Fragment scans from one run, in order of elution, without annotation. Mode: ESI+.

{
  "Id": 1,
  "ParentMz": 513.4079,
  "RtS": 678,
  "mz": [95.086, 155.037, 184.987, 201.118, 233.136, 283.181, 299.190, 319.091, 341.208, 343.223, 345.061, 381.802, 395.142, 408.776, 414.267, 479.924, 508.557, 513.409],
  "intensity": [8, 4, 5, 4, 5, 5, 5, 5, 5, 9, 5, 5, 6, 5, 5, 5, 5, 100]
}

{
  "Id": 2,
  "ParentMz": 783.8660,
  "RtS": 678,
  "mz": [116.081, 124.084, 157.125, 233.173, 244.163, 351.225, 380.237, 409.267, 438.290, 487.838, 496.822, 525.341, 563.367, 641.940, 738.493, 780.518, 781.529, 783.867],
  "intensity": [12, 13, 15, 15, 14, 14, 15, 35, 23, 13, 16, 15, 15, 16, 16, 15, 26, 100]
}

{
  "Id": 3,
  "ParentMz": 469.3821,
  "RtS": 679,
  "mz": [141.995, 142.989, 145.017, 147.001, 153.007, 157.026, 167.008, 173.139, 186.990, 201.019, 223.090, 253.149, 318.105, 339.179, 398.159, 466.528, 467.525, 469.383],
  "intensity": [3, 3, 4, 4, 4, 5, 4, 3, 4, 5, 3, 4, 3, 5, 3, 8, 4, 100]
}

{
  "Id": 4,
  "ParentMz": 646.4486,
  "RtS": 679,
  "mz": [117.090, 215.141, 233.176, 313.199, 331.207, 351.221, 351.721, 380.742, 389.248, 438.284, 447.292, 448.287, 467.304, 496.324, 496.827, 505.329, 525.353, 583.390],
  "intensity": [45, 39, 54, 51, 34, 34, 40, 40, 34, 36, 100, 33, 52, 33, 39, 39, 33, 44]
}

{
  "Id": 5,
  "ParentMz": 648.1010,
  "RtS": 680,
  "mz": [175.132, 186.123, 313.199, 380.241, 389.248, 409.260, 438.282, 439.286, 447.289, 467.307, 496.323, 563.375, 583.385, 603.400, 621.419, 645.487, 646.485, 648.099],
  "intensity": [3, 4, 4, 4, 5, 4, 4, 3, 3, 4, 3, 3, 3, 3, 4, 7, 4, 100]
}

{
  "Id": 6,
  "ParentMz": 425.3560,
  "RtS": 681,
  "mz": [148.988, 149.100, 158.991, 160.985, 170.993, 173.011, 173.987, 174.988, 184.989, 185.009, 186.987, 189.007, 197.062, 200.997, 229.090, 341.187, 377.239, 425.357],
  "intensity": [7, 7, 8, 7, 7, 14, 7, 12, 12, 17, 7, 7, 6, 7, 7, 8, 7, 100]
}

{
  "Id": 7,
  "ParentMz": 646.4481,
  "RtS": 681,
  "mz": [175.127, 233.171, 313.193, 342.213, 380.241, 389.247, 409.266, 409.764, 438.283, 438.786, 447.290, 467.306, 467.805, 496.326, 503.306, 505.330, 506.330, 621.411],
  "intensity": [39, 37, 64, 54, 62, 100, 44, 45, 97, 45, 64, 47, 40, 45, 38, 57, 42, 69]
}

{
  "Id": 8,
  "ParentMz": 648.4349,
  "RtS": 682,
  "mz": [117.090, 175.133, 186.120, 389.248, 409.263, 438.285, 438.791, 447.290, 467.802, 496.319, 505.329, 525.349, 554.368, 563.370, 621.409, 645.484, 646.492, 648.435],
  "intensity": [4, 3, 3, 7, 6, 6, 3, 5, 3, 4, 9, 3, 4, 5, 3, 4, 6, 100]
}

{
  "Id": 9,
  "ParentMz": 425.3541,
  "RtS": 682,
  "mz": [98.957, 117.956, 118.965, 130.996, 135.966, 152.991, 156.979, 160.991, 165.018, 169.030, 170.996, 174.986, 185.010, 241.072, 273.100, 341.187, 423.198, 425.355],
  "intensity": [6, 11, 10, 10, 6, 6, 8, 12, 6, 12, 8, 13, 6, 6, 7, 9, 8, 100]
}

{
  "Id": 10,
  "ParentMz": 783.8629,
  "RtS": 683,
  "mz": [99.080, 115.116, 173.150, 186.123, 233.171, 380.234, 409.260, 438.280, 467.306, 467.811, 496.319, 496.828, 505.329, 525.338, 526.337, 612.405, 781.526, 783.864],
  "intensity": [13, 9, 9, 8, 11, 10, 11, 10, 9, 17, 14, 12, 10, 10, 11, 10, 10, 100]
}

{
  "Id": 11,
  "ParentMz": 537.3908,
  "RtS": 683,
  "mz": [90.974, 113.136, 201.868, 222.122, 245.064, 252.798, 256.269, 283.256, 310.790, 335.051, 347.124, 369.203, 403.156, 455.114, 476.777, 497.665, 535.319, 537.389],
  "intensity": [1, 2, 1, 1, 1, 1, 1, 1, 1, 1, 1, 2, 1, 1, 1, 1, 7, 100]
}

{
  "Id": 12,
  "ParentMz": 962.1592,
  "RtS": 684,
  "mz": [960.657, 962.163],
  "intensity": [100, 24]
}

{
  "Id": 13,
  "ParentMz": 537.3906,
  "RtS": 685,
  "mz": [95.086, 110.923, 195.031, 207.099, 228.099, 256.263, 269.186, 271.114, 282.274, 291.809, 311.298, 316.182, 331.107, 369.204, 421.361, 450.209, 535.321, 537.391],
  "intensity": [2, 2, 2, 2, 2, 3, 2, 2, 3, 2, 2, 2, 2, 4, 2, 2, 12, 100]
}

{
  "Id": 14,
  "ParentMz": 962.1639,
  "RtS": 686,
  "mz": [117.091, 447.292, 621.418, 960.657, 962.161],
  "intensity": [4, 3, 4, 100, 35]
}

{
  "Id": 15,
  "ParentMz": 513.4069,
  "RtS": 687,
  "mz": [101.070, 109.099, 203.084, 225.130, 229.123, 256.259, 283.259, 284.257, 300.199, 318.792, 368.116, 395.134, 408.819, 418.237, 418.477, 464.311, 469.172, 513.407],
  "intensity": [6, 4, 5, 4, 4, 6, 7, 5, 5, 5, 5, 4, 5, 5, 5, 4, 6, 100]
}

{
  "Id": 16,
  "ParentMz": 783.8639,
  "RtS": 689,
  "mz": [99.081, 101.096, 273.192, 351.220, 380.242, 389.246, 400.255, 409.254, 438.301, 438.790, 496.331, 496.819, 525.343, 621.419, 641.420, 679.449, 778.552, 783.866],
  "intensity": [6, 6, 6, 12, 8, 5, 7, 8, 7, 5, 7, 7, 5, 5, 7, 7, 6, 100]
}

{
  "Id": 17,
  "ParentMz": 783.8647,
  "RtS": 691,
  "mz": [157.107, 186.121, 255.154, 273.189, 389.244, 409.766, 429.273, 439.282, 467.305, 475.305, 493.857, 524.345, 613.415, 621.408, 641.923, 661.444, 737.500, 783.863],
  "intensity": [5, 14, 5, 8, 8, 5, 5, 5, 10, 6, 5, 6, 5, 7, 6, 5, 6, 100]
}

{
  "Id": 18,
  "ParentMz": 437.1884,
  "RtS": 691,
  "mz": [100.968, 120.987, 149.017, 158.992, 168.036, 179.185, 187.038, 217.056, 243.290, 255.062, 277.069, 325.214, 356.009, 366.211, 389.158, 421.928, 435.327, 437.188],
  "intensity": [7, 8, 8, 8, 8, 7, 8, 17, 7, 9, 7, 13, 8, 8, 10, 10, 12, 100]
}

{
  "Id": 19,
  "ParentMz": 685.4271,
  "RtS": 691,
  "mz": [120.966, 124.038, 164.006, 255.052, 275.140, 283.087, 365.131, 487.095, 561.449, 563.462, 667.119, 671.109, 674.837, 682.023, 683.135, 683.361, 683.419, 685.426],
  "intensity": [2, 1, 1, 1, 1, 1, 1, 1, 1, 1, 1, 1, 1, 1, 1, 1, 1, 100]
}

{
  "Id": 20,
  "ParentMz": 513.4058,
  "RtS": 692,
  "mz": [102.087, 119.083, 168.978, 176.027, 205.055, 212.004, 228.092, 228.235, 239.134, 256.260, 283.263, 289.000, 299.192, 313.124, 343.217, 376.190, 443.149, 513.405],
  "intensity": [5, 6, 4, 5, 5, 4, 6, 5, 5, 5, 5, 6, 9, 5, 6, 5, 6, 100]
}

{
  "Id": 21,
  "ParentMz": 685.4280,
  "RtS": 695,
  "mz": [685.428],
  "intensity": [100]
}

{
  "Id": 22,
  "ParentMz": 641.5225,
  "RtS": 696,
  "mz": [83.087, 89.065, 115.072, 158.966, 255.061, 309.151, 315.189, 327.245, 331.200, 380.235, 438.285, 449.292, 496.328, 524.838, 525.839, 545.446, 623.592, 641.523],
  "intensity": [3, 4, 3, 3, 3, 3, 5, 3, 3, 3, 5, 4, 3, 3, 3, 3, 3, 100]
}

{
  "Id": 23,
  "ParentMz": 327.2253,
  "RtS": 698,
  "mz": [109.101, 128.961, 128.983, 210.882, 212.875, 215.885, 217.883, 220.865, 230.877, 231.860, 233.898, 238.869, 239.873, 243.881, 261.892, 263.886, 325.210, 327.226],
  "intensity": [6, 9, 8, 8, 8, 18, 6, 9, 8, 8, 12, 9, 8, 9, 10, 7, 22, 100]
}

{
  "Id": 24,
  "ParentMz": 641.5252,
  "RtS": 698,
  "mz": [182.889, 186.115, 197.187, 283.270, 311.325, 325.272, 327.235, 341.065, 341.178, 343.218, 380.250, 437.186, 467.802, 496.333, 525.330, 557.217, 572.266, 641.523],
  "intensity": [4, 4, 4, 4, 4, 5, 4, 4, 5, 4, 4, 4, 4, 4, 4, 4, 4, 100]
}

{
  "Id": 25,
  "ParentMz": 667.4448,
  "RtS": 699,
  "mz": [315.178, 380.240, 389.248, 409.263, 437.293, 437.522, 438.286, 438.781, 467.307, 467.797, 505.326, 525.342, 549.481, 574.887, 579.369, 621.409, 629.308, 667.444],
  "intensity": [5, 4, 5, 8, 5, 4, 5, 9, 5, 6, 8, 5, 5, 6, 5, 4, 4, 100]
}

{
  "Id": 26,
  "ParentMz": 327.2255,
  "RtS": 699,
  "mz": [92.977, 115.965, 116.970, 158.961, 192.869, 199.887, 204.862, 220.863, 233.898, 238.880, 243.884, 245.885, 251.906, 256.882, 261.885, 262.898, 325.209, 327.225],
  "intensity": [4, 8, 6, 5, 4, 4, 5, 5, 20, 6, 5, 4, 4, 4, 4, 4, 9, 100]
}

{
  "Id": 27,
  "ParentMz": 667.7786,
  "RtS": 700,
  "mz": [117.088, 215.140, 233.168, 327.217, 351.221, 371.239, 373.233, 389.250, 409.762, 430.269, 447.291, 467.803, 496.325, 516.341, 525.847, 621.404, 665.555, 667.779],
  "intensity": [6, 6, 5, 5, 7, 5, 6, 8, 7, 5, 9, 6, 6, 5, 5, 7, 5, 100]
}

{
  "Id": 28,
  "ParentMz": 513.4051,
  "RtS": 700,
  "mz": [88.077, 133.035, 217.043, 241.057, 255.066, 256.266, 283.264, 300.210, 311.290, 336.801, 343.215, 357.261, 381.789, 444.158, 468.370, 495.297, 510.524, 513.406],
  "intensity": [7, 5, 5, 5, 5, 5, 6, 4, 5, 5, 5, 6, 8, 5, 5, 4, 5, 100]
}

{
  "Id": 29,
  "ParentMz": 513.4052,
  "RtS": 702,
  "mz": [85.050, 132.097, 134.085, 176.993, 184.974, 207.132, 211.098, 213.133, 229.251, 256.258, 277.267, 306.114, 309.133, 328.222, 343.213, 425.359, 502.039, 513.404],
  "intensity": [5, 5, 4, 5, 4, 5, 4, 4, 4, 8, 4, 5, 4, 5, 8, 4, 4, 100]
}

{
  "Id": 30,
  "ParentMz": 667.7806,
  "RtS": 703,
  "mz": [117.087, 343.212, 371.237, 380.239, 389.246, 390.250, 409.258, 409.764, 438.786, 447.286, 467.306, 496.322, 505.325, 506.334, 525.345, 554.365, 621.408, 667.781],
  "intensity": [3, 4, 4, 6, 3, 2, 9, 3, 5, 5, 5, 5, 5, 3, 4, 3, 3, 100]
}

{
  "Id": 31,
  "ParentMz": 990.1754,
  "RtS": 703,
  "mz": [101.095, 115.078, 117.092, 157.100, 175.134, 233.167, 303.713, 447.289, 506.328, 563.367, 622.415, 661.437, 737.500, 784.175, 797.544, 853.576, 988.547, 990.177],
  "intensity": [4, 5, 4, 5, 3, 4, 3, 4, 4, 5, 3, 3, 4, 4, 4, 3, 4, 100]
}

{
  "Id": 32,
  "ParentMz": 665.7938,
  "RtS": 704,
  "mz": [117.090, 186.121, 233.170, 371.733, 380.240, 389.245, 409.263, 438.284, 447.296, 466.289, 467.301, 467.803, 495.328, 497.326, 505.325, 526.342, 621.399, 662.818],
  "intensity": [48, 62, 46, 44, 64, 48, 80, 76, 43, 53, 100, 52, 45, 50, 61, 46, 95, 52]
}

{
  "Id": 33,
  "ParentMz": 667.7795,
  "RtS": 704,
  "mz": [331.207, 351.221, 380.241, 389.245, 400.254, 409.266, 410.259, 438.277, 447.291, 496.323, 505.326, 516.338, 525.840, 563.378, 621.413, 622.414, 662.440, 667.780],
  "intensity": [3, 3, 3, 3, 2, 2, 2, 2, 5, 2, 3, 2, 2, 4, 2, 2, 2, 100]
}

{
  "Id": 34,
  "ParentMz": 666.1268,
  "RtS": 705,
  "mz": [117.089, 175.130, 186.120, 233.175, 313.195, 351.221, 371.241, 380.745, 409.261, 409.762, 438.285, 447.285, 504.317, 505.320, 524.343, 525.844, 554.862, 563.369],
  "intensity": [63, 53, 43, 57, 45, 54, 44, 51, 100, 66, 45, 97, 43, 50, 46, 73, 50, 83]
}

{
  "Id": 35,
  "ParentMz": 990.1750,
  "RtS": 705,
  "mz": [115.075, 177.115, 197.121, 206.135, 284.902, 331.207, 389.243, 448.286, 505.331, 506.328, 545.354, 621.407, 661.442, 679.446, 680.440, 853.559, 987.739, 990.175],
  "intensity": [3, 5, 3, 3, 4, 3, 3, 5, 3, 3, 4, 6, 4, 4, 4, 5, 3, 100]
}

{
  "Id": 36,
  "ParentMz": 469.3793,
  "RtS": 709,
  "mz": [137.054, 140.068, 166.796, 171.029, 172.116, 178.963, 196.061, 214.255, 263.130, 315.190, 317.114, 331.145, 334.281, 341.180, 379.311, 466.534, 467.264, 469.379],
  "intensity": [4, 5, 4, 4, 5, 4, 4, 5, 4, 4, 4, 4, 5, 4, 4, 6, 4, 100]
}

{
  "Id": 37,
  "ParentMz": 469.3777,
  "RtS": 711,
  "mz": [69.929, 88.111, 100.098, 146.016, 155.013, 158.993, 163.982, 167.007, 168.031, 176.985, 188.999, 193.003, 199.019, 217.045, 228.064, 299.102, 467.526, 469.377],
  "intensity": [8, 13, 6, 6, 5, 5, 5, 7, 6, 5, 8, 5, 7, 5, 6, 5, 6, 100]
}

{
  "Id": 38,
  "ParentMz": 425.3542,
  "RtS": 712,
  "mz": [99.983, 130.997, 158.991, 162.981, 167.035, 172.991, 174.989, 176.981, 184.985, 189.005, 190.997, 199.023, 203.017, 213.045, 232.074, 341.192, 423.244, 425.354],
  "intensity": [10, 11, 14, 13, 14, 12, 10, 11, 26, 10, 12, 10, 11, 10, 10, 11, 10, 100]
}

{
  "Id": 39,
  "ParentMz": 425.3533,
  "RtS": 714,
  "mz": [116.963, 132.996, 158.993, 160.990, 168.038, 174.987, 177.004, 183.042, 185.007, 201.017, 213.038, 217.030, 335.161, 341.196, 343.192, 377.220, 381.198, 425.353],
  "intensity": [7, 10, 8, 7, 6, 10, 10, 8, 16, 10, 7, 8, 7, 9, 10, 9, 6, 100]
}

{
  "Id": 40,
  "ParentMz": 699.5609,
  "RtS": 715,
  "mz": [158.963, 223.099, 265.265, 273.174, 331.210, 341.130, 343.211, 347.184, 374.223, 380.228, 397.081, 428.150, 433.249, 471.091, 491.195, 558.262, 697.461, 699.562],
  "intensity": [6, 3, 3, 3, 4, 3, 4, 4, 4, 3, 3, 5, 3, 3, 3, 3, 4, 100]
}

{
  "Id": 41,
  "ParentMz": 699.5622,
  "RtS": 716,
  "mz": [112.123, 141.161, 158.969, 170.960, 172.988, 207.953, 255.057, 327.228, 353.162, 373.225, 374.232, 377.106, 382.398, 654.795, 667.167, 668.117, 684.790, 699.561],
  "intensity": [4, 3, 4, 3, 3, 3, 3, 4, 3, 11, 3, 3, 3, 4, 4, 4, 4, 100]
}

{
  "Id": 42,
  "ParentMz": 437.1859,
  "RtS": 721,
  "mz": [145.011, 149.023, 155.023, 158.064, 171.030, 174.991, 185.006, 187.021, 189.005, 199.001, 260.126, 283.098, 304.255, 355.174, 399.207, 435.204, 435.365, 437.186],
  "intensity": [9, 12, 9, 10, 10, 9, 13, 10, 9, 11, 10, 9, 9, 9, 9, 10, 10, 100]
}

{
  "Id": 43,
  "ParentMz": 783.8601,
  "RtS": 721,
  "mz": [177.114, 244.160, 275.125, 389.243, 437.275, 437.757, 438.281, 447.286, 497.323, 554.356, 612.396, 613.425, 679.448, 716.125, 727.479, 737.471, 773.902, 783.856],
  "intensity": [7, 7, 6, 9, 7, 8, 12, 9, 10, 14, 6, 11, 9, 7, 7, 10, 9, 100]
}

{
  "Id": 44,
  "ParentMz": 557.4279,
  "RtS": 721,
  "mz": [89.059, 161.062, 162.998, 244.129, 255.056, 272.061, 317.998, 321.236, 341.199, 344.117, 373.225, 382.891, 431.252, 470.327, 513.499, 526.243, 555.419, 557.429],
  "intensity": [7, 7, 10, 7, 8, 7, 7, 9, 7, 7, 8, 8, 6, 7, 7, 7, 6, 100]
}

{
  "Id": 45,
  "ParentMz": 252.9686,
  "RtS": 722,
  "mz": [76.932, 97.952, 105.069, 109.067, 115.963, 117.958, 119.956, 126.069, 154.156, 154.971, 167.832, 168.093, 171.002, 197.091, 205.159, 212.113, 229.968, 235.108],
  "intensity": [11, 8, 8, 7, 100, 49, 20, 8, 6, 6, 7, 8, 7, 7, 6, 7, 10, 6]
}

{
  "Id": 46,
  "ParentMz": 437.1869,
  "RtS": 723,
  "mz": [127.051, 131.159, 154.988, 158.993, 159.033, 173.009, 174.985, 181.057, 189.016, 257.099, 303.120, 332.183, 333.180, 393.229, 396.274, 397.228, 435.183, 437.186],
  "intensity": [7, 8, 10, 8, 8, 13, 8, 8, 9, 8, 19, 9, 8, 9, 7, 8, 12, 100]
}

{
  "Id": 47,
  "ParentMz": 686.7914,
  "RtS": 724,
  "mz": [138.136, 273.000, 331.713, 343.214, 387.230, 389.244, 409.259, 417.212, 467.306, 467.811, 480.192, 496.330, 496.895, 661.452, 672.514, 679.449, 683.399, 686.793],
  "intensity": [9, 11, 9, 9, 9, 11, 16, 9, 23, 12, 9, 15, 8, 9, 8, 11, 9, 100]
}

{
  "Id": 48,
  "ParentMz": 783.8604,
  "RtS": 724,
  "mz": [107.968, 115.074, 117.090, 175.131, 186.124, 209.798, 247.821, 344.900, 409.259, 438.788, 501.091, 526.337, 554.376, 574.889, 612.397, 619.424, 641.916, 783.862],
  "intensity": [11, 9, 15, 12, 16, 12, 11, 11, 11, 11, 11, 11, 11, 12, 14, 12, 16, 100]
}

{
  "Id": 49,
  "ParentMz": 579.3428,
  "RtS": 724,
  "mz": [227.092, 248.200, 255.064, 284.305, 293.219, 301.140, 309.119, 326.187, 327.217, 328.225, 336.108, 373.220, 409.223, 445.059, 446.082, 530.371, 543.419, 579.340],
  "intensity": [9, 9, 10, 12, 10, 14, 13, 9, 24, 10, 9, 9, 12, 9, 11, 9, 10, 100]
}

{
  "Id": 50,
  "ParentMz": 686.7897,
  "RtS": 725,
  "mz": [205.191, 291.285, 322.199, 343.211, 361.160, 380.231, 389.248, 409.257, 438.291, 447.290, 467.298, 496.325, 525.337, 554.353, 555.533, 621.405, 684.451, 686.790],
  "intensity": [4, 3, 6, 6, 4, 5, 8, 5, 4, 7, 5, 5, 8, 5, 3, 7, 4, 100]
}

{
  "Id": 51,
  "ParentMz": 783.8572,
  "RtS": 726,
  "mz": [115.076, 186.123, 247.840, 267.169, 331.204, 342.716, 352.214, 367.195, 380.743, 409.260, 438.795, 447.297, 496.323, 554.353, 687.130, 734.581, 757.497, 783.865],
  "intensity": [15, 19, 14, 15, 18, 13, 11, 12, 12, 19, 22, 11, 13, 15, 15, 12, 12, 100]
}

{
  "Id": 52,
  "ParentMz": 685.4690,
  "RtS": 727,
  "mz": [117.088, 157.099, 186.119, 215.136, 322.188, 371.228, 380.230, 389.241, 390.243, 409.258, 409.761, 447.281, 468.299, 496.325, 525.329, 525.836, 603.902, 618.888],
  "intensity": [63, 41, 45, 44, 46, 37, 50, 80, 35, 45, 56, 60, 41, 100, 40, 42, 41, 36]
}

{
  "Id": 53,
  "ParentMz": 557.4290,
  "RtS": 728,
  "mz": [85.062, 90.975, 101.071, 155.137, 165.914, 176.908, 226.945, 247.042, 253.153, 256.066, 262.102, 329.010, 343.216, 389.215, 399.052, 434.715, 555.220, 557.429],
  "intensity": [8, 7, 11, 8, 8, 7, 9, 8, 9, 8, 8, 8, 8, 8, 8, 10, 8, 100]
}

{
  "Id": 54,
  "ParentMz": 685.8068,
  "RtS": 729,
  "mz": [175.133, 186.122, 273.181, 313.192, 380.240, 389.234, 409.262, 438.775, 447.291, 467.302, 467.806, 496.317, 505.331, 525.340, 554.864, 563.364, 621.405, 679.447],
  "intensity": [48, 79, 81, 51, 75, 67, 65, 77, 53, 48, 51, 66, 100, 48, 54, 57, 68, 73]
}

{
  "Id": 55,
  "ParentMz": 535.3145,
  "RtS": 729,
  "mz": [90.975, 132.991, 158.958, 175.083, 192.864, 196.991, 234.082, 267.055, 273.087, 301.136, 321.240, 344.228, 379.028, 381.780, 382.126, 404.043, 409.178, 535.314],
  "intensity": [28, 14, 12, 12, 13, 13, 28, 13, 12, 15, 12, 13, 12, 15, 13, 13, 14, 100]
}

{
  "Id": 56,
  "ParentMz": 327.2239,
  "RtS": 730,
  "mz": [98.961, 115.963, 116.973, 118.969, 133.971, 202.861, 210.882, 215.885, 217.886, 220.863, 222.859, 232.858, 233.895, 235.894, 238.872, 243.879, 325.206, 327.224],
  "intensity": [8, 12, 11, 7, 7, 8, 11, 19, 10, 12, 11, 8, 15, 20, 13, 9, 11, 100]
}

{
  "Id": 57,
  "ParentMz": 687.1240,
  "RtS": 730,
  "mz": [164.009, 186.119, 215.137, 342.215, 380.737, 381.230, 389.238, 409.762, 438.279, 447.285, 467.296, 496.324, 505.316, 554.860, 621.403, 679.453, 685.423, 687.124],
  "intensity": [3, 3, 4, 3, 4, 4, 5, 3, 8, 4, 5, 4, 4, 3, 3, 4, 9, 100]
}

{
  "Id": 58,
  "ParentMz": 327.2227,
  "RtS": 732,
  "mz": [116.965, 169.014, 203.885, 210.879, 213.873, 215.888, 217.881, 220.868, 228.890, 230.859, 230.886, 231.862, 233.892, 238.877, 243.882, 245.887, 261.889, 327.222],
  "intensity": [7, 9, 9, 13, 8, 10, 13, 14, 10, 15, 7, 9, 21, 20, 8, 11, 9, 100]
}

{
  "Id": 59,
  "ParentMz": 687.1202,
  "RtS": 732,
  "mz": [186.121, 313.189, 331.200, 351.712, 371.234, 389.237, 409.258, 429.275, 438.274, 447.284, 496.311, 496.816, 525.344, 583.381, 621.400, 679.449, 685.420, 687.121],
  "intensity": [2, 3, 3, 2, 2, 2, 3, 2, 3, 3, 3, 2, 2, 2, 3, 3, 5, 100]
}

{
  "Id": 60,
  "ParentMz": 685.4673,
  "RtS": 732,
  "mz": [117.095, 175.130, 351.218, 380.237, 389.244, 408.250, 409.258, 429.282, 438.280, 438.774, 447.277, 467.294, 496.317, 516.333, 563.362, 583.380, 621.408, 679.449],
  "intensity": [82, 61, 45, 51, 45, 46, 81, 52, 75, 47, 100, 79, 70, 49, 45, 52, 87, 62]
}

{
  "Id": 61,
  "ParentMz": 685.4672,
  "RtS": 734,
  "mz": [117.088, 302.201, 351.217, 351.718, 380.236, 389.244, 408.255, 409.256, 447.280, 467.295, 467.801, 505.320, 525.341, 563.369, 574.879, 582.372, 621.400, 679.448],
  "intensity": [42, 48, 31, 28, 51, 37, 30, 48, 60, 100, 31, 45, 41, 27, 33, 32, 66, 38]
}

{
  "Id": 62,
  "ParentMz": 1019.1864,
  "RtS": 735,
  "mz": [115.073, 117.091, 157.101, 175.131, 186.120, 273.181, 534.353, 563.366, 585.399, 621.408, 679.442, 680.440, 737.480, 795.419, 795.539, 853.569, 969.654, 1019.187],
  "intensity": [7, 12, 9, 7, 9, 8, 7, 7, 7, 11, 13, 10, 13, 9, 11, 8, 9, 100]
}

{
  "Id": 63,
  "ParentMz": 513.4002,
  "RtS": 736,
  "mz": [147.994, 184.987, 188.996, 255.055, 256.262, 257.263, 263.202, 291.795, 300.191, 305.240, 311.011, 330.131, 351.239, 354.813, 357.131, 418.281, 511.239, 513.400],
  "intensity": [5, 5, 5, 6, 10, 5, 5, 5, 5, 6, 5, 5, 5, 5, 5, 5, 5, 100]
}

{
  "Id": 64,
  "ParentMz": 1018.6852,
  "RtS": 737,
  "mz": [117.088, 157.097, 157.124, 185.133, 206.130, 233.169, 448.286, 487.307, 621.408, 853.570, 854.558, 855.570, 893.588, 916.196, 969.653, 970.644, 1015.117, 1018.686],
  "intensity": [6, 7, 6, 7, 7, 14, 9, 6, 11, 12, 8, 8, 6, 6, 6, 7, 8, 100]
}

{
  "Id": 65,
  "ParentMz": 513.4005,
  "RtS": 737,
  "mz": [107.965, 126.051, 158.960, 191.027, 234.036, 243.049, 256.260, 274.327, 284.259, 299.182, 328.169, 343.216, 365.205, 369.157, 379.269, 511.346, 511.400, 513.400],
  "intensity": [6, 5, 5, 5, 6, 5, 6, 6, 6, 5, 5, 15, 6, 5, 5, 5, 5, 100]
}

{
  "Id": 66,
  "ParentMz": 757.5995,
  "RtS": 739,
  "mz": [162.014, 174.014, 340.060, 343.202, 373.235, 383.279, 582.377, 657.266, 686.789, 687.122, 687.450, 687.796, 701.038, 738.492, 754.453, 755.443, 755.557, 757.601],
  "intensity": [4, 5, 5, 4, 4, 4, 6, 5, 4, 8, 7, 5, 5, 5, 4, 24, 5, 100]
}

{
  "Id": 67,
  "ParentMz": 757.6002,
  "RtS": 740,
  "mz": [158.957, 240.037, 267.051, 326.026, 327.233, 341.190, 342.179, 370.747, 373.151, 382.120, 413.142, 419.151, 421.107, 437.168, 577.466, 604.476, 755.440, 757.598],
  "intensity": [6, 6, 6, 5, 5, 4, 5, 5, 5, 5, 5, 5, 5, 5, 5, 5, 27, 100]
}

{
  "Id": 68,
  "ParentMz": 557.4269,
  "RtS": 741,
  "mz": [166.980, 227.016, 231.113, 269.199, 281.111, 299.248, 301.142, 302.329, 323.197, 337.225, 351.250, 355.169, 359.155, 375.135, 424.262, 447.318, 555.410, 557.423],
  "intensity": [6, 6, 6, 7, 7, 6, 5, 6, 5, 6, 6, 6, 5, 6, 5, 6, 6, 100]
}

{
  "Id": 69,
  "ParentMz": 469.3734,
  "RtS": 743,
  "mz": [158.967, 170.994, 178.991, 187.109, 223.076, 228.906, 231.064, 262.129, 272.079, 309.186, 341.169, 355.250, 375.244, 438.220, 466.528, 467.242, 467.354, 469.376],
  "intensity": [5, 6, 4, 4, 4, 4, 4, 4, 4, 4, 6, 6, 6, 4, 5, 6, 6, 100]
}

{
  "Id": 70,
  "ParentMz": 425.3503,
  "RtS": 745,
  "mz": [118.973, 145.011, 156.978, 158.992, 160.994, 173.006, 182.052, 184.977, 185.007, 186.997, 189.003, 195.065, 203.016, 205.011, 215.058, 243.064, 307.201, 425.350],
  "intensity": [7, 12, 10, 12, 7, 9, 7, 16, 11, 8, 10, 7, 10, 6, 8, 7, 7, 100]
}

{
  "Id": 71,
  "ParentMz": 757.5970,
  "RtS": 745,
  "mz": [256.254, 290.964, 297.280, 373.236, 375.246, 389.185, 437.179, 459.299, 520.130, 535.262, 578.789, 591.314, 607.024, 686.792, 687.468, 688.484, 755.435, 757.602],
  "intensity": [4, 4, 3, 3, 3, 4, 5, 4, 4, 4, 4, 3, 3, 7, 4, 4, 16, 100]
}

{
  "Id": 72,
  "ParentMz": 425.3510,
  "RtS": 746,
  "mz": [126.963, 131.047, 154.990, 162.987, 170.992, 172.981, 174.989, 176.981, 185.008, 187.000, 190.996, 198.994, 199.024, 203.015, 277.033, 305.053, 343.216, 425.350],
  "intensity": [11, 6, 8, 9, 10, 8, 13, 10, 12, 9, 7, 8, 16, 9, 7, 7, 7, 100]
}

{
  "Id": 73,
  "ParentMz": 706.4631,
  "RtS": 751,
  "mz": [111.085, 117.088, 121.058, 158.969, 177.113, 215.168, 380.237, 389.252, 439.278, 447.284, 467.282, 507.331, 545.348, 646.516, 687.098, 687.455, 688.040, 706.464],
  "intensity": [11, 9, 9, 9, 8, 15, 12, 10, 8, 9, 9, 9, 8, 8, 8, 9, 8, 100]
}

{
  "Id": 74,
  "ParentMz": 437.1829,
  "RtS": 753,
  "mz": [119.099, 130.997, 137.097, 139.996, 181.047, 187.017, 191.023, 209.091, 227.048, 235.156, 255.128, 283.140, 292.029, 322.082, 327.227, 347.208, 434.280, 437.182],
  "intensity": [11, 10, 9, 11, 10, 12, 10, 11, 10, 10, 10, 11, 11, 11, 18, 10, 10, 100]
}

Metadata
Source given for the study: environmental samples
MS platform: maXis
Study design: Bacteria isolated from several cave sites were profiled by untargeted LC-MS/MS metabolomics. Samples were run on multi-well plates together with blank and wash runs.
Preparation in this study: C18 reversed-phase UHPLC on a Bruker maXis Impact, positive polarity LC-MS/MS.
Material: bacterial isolate
Setting: cave
Project: Cave Bacteria Metabolic Profiling
Repository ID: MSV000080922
